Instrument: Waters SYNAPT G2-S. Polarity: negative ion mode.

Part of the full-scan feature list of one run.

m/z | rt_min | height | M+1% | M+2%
533.827 | 0.43 | 3.0e2 | - | -
507.866 | 0.43 | 1.6e2 | - | -
213.007 | 0.70 | 6.6e2 | - | -
220.889 | 0.76 | 8.0e2 | - | -
394.128 | 0.91 | 8.1e2 | - | -
190.965 | 0.91 | 7.0e2 | - | -
202.071 | 0.91 | 6.6e2 | - | -
326.938 | 0.99 | 7.8e2 | - | -
168.889 | 0.99 | 7.8e2 | - | -
474.875 | 0.99 | 7.6e2 | - | -
251.902 | 0.99 | 7.1e2 | - | -
152.894 | 0.99 | 5.9e2 | - | -
165.066 | 0.99 | 2.4e2 | - | -
180.911 | 1.04 | 6.9e2 | - | -
490.850 | 1.04 | 5.6e2 | - | -
296.960 | 1.04 | 4.3e2 | - | -
245.944 | 1.04 | 3.3e2 | - | -
151.002 | 1.10 | 5.8e2 | - | -
314.939 | 1.10 | 4.0e2 | - | -
292.929 | 1.10 | 3.3e2 | - | -
322.066 | 1.10 | 3.3e2 | - | -
212.001 | 1.10 | 3.1e2 | - | -
169.012 | 1.10 | 2.7e2 | - | -
284.085 | 1.18 | 7.2e2 | - | -
421.000 | 1.18 | 5.8e2 | - | -
242.065 | 1.18 | 3.4e2 | - | -
183.015 | 1.18 | 3.1e2 | - | -
338.083 | 1.24 | 7.3e2 | - | -
323.034 | 1.32 | 5.8e2 | - | -
235.924 | 1.38 | 4.2e2 | - | -
245.091 | 1.38 | 3.7e2 | - | -
232.996 | 1.46 | 5.5e2 | - | -
166.013 | 1.46 | 4.5e2 | - | -
171.027 | 1.51 | 7.7e2 | - | -
233.978 | 1.51 | 7.4e2 | - | -
135.030 | 1.51 | 7.3e2 | - | -
163.026 | 1.51 | 6.9e2 | - | -
163.060 | 1.51 | 5.1e2 | - | -
229.068 | 1.51 | 4.7e2 | - | -
195.911 | 1.51 | 3.7e2 | - | -
